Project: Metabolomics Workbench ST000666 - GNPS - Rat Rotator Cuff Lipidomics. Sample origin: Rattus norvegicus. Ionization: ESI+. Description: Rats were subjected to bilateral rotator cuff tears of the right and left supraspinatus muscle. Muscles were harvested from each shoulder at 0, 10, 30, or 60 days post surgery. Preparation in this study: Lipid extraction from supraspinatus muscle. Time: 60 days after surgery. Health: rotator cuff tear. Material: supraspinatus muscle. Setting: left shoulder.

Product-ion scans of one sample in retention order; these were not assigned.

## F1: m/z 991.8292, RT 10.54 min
619.565:13,882.759:19,
908.773:72,919.802:100,
964.770:8,964.829:37

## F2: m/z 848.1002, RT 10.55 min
551.502:100,577.518:14,
833.758:17

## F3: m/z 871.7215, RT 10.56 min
855.739:100,871.717:18

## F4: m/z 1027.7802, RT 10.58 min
195.035:12,603.532:12,
605.546:34,625.517:5,
631.565:15,651.530:32,
653.549:27,655.563:5,
935.808:21,952.829:100,
1027.785:7

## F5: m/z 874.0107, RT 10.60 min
537.485:17,551.503:50,
565.518:100,576.505:7,
579.534:16,600.507:4,
838.785:70

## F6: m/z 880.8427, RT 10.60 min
537.486:18,551.503:49,
565.516:100,575.500:16,
576.507:40,577.507:43,
578.512:60,579.525:79,
580.528:62,581.534:52,
582.539:35,583.543:20,
600.505:18,605.538:46,
606.542:69,607.546:49,
838.784:99,873.771:89

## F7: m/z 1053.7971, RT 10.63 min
195.036:33,605.550:6,
631.566:12,651.533:4,
657.579:5,677.549:5,
679.567:7,957.785:9,
961.823:11,978.846:100,
1053.796:27

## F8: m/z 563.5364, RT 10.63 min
57.075:4,71.088:5,
85.105:5,537.487:65,
537.518:100,561.740:5

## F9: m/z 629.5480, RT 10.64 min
537.506:4,563.507:17,
606.551:84,629.547:100

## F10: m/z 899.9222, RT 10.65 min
538.525:4,577.513:5,
591.534:5,599.500:8,
600.505:14,601.518:27,
602.521:21,603.535:7,
867.778:5,882.759:10,
885.787:100

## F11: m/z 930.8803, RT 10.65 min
599.502:9,600.504:8,
601.515:45,602.520:29,
603.527:52,604.535:19,
605.543:32,606.550:14,
607.555:13,627.534:23,
628.536:22,629.545:76,
630.552:45,631.559:100,
632.568:38,633.572:47,
913.811:48,928.831:8

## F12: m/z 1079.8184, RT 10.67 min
195.035:14,943.842:100,
1079.814:15

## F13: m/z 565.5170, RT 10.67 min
195.035:18,310.993:3,
329.006:9,371.052:66,
565.516:100

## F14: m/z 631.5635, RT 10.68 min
591.531:72,592.537:100,
631.564:71

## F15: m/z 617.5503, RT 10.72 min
395.070:9,589.536:100,
593.545:54,617.546:95

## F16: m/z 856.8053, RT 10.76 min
551.501:100,582.544:7,
587.540:16,856.810:24

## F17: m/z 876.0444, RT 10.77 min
563.538:7,575.500:15,
576.503:26,577.519:10,
578.521:20,587.539:8,
601.513:15,602.521:24,
857.759:100,858.766:5,
860.772:21

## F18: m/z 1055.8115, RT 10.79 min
195.034:70,603.529:5,
605.552:7,659.599:9,
679.563:5,685.612:5,
707.590:5,945.861:17,
980.862:24,985.791:100,
989.851:5,1006.877:69,
1055.817:49

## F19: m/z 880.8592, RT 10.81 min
551.500:4,577.518:17,
578.521:57,579.528:100,
580.536:44,581.539:46,
605.549:13,606.552:50,
607.556:62

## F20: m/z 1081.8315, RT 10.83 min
195.035:17,575.504:10,
601.518:37,603.533:82,
605.549:21,629.548:78,
631.565:100,633.580:86,
657.579:11,913.818:7,
930.844:22,1081.823:22

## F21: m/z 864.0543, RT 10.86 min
563.537:35,564.540:69,
576.507:4,577.514:13,
578.518:26,589.553:43,
590.556:100,603.532:28,
604.536:5,657.579:23,
846.798:22

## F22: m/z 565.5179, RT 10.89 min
195.035:33,310.994:6,
329.006:16,367.333:12,
371.052:100

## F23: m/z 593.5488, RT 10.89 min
195.035:15,329.007:7,
367.332:5,371.054:47,
565.548:78,593.546:100

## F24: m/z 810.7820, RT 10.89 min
184.072:22,371.055:15,
537.522:100,551.502:15,
565.549:44,593.548:87,
793.761:12,810.787:35

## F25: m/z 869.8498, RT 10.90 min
537.521:33,551.501:5,
565.553:8,579.533:12,
580.536:54,581.539:100,
582.543:81,593.551:8,
810.598:47,810.782:9

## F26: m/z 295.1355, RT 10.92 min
116.968:22,195.036:91,
237.083:100

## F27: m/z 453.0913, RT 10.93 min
195.035:100,217.017:16,
237.082:93,259.064:47,
453.091:8

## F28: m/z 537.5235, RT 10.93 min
195.036:70,217.017:25,
237.082:79,259.064:94,
453.093:5,537.522:100

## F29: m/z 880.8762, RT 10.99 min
551.502:6,579.532:100,
607.564:59

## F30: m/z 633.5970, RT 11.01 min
605.548:100,631.564:87

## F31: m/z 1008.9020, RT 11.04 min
687.625:9,964.837:33,
973.889:100,1008.895:74

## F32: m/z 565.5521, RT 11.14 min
195.035:17,310.995:3,
329.006:7,371.054:49,
565.555:100

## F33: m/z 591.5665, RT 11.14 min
195.035:3,329.007:2,
371.053:15,565.554:50,
591.570:100

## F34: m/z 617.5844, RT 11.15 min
565.552:15,591.568:100,
617.582:18

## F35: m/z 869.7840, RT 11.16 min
563.537:4,565.554:8,
577.518:4,579.537:1,
591.566:20,605.547:1,
617.582:1,811.600:1,
847.811:3,864.824:20,
869.789:100

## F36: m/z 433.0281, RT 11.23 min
195.035:12,196.037:7,
197.039:6,217.016:9,
237.082:8,238.086:9,
238.999:100,239.088:13,
433.026:26

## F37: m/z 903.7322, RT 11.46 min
601.514:4,602.520:6,
603.531:11,604.536:19,
605.546:3,606.551:5,
621.484:1,623.499:1,
630.552:1,886.790:2,
903.744:100

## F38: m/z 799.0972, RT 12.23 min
217.018:54,411.046:100,
587.059:8,605.074:37,
799.103:17

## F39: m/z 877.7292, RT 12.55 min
575.502:4,576.506:6,
577.517:15,578.521:27,
579.531:3,580.536:5,
597.484:1,603.533:11,
604.537:22,621.484:1,
860.775:2,877.731:100

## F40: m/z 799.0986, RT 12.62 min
217.017:53,411.045:100,
587.055:9,605.072:39,
799.101:18

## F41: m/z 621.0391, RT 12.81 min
250.992:6,269.004:14,
324.906:5,342.917:18,
360.927:10,427.011:50,
445.021:100,487.030:13,
487.069:5,603.029:39,
621.038:75

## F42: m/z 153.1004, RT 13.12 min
59.063:100,153.102:18

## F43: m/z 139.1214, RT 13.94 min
56.053:10,56.968:34,
97.077:26,97.992:5,
98.977:5,121.042:2,
139.122:100
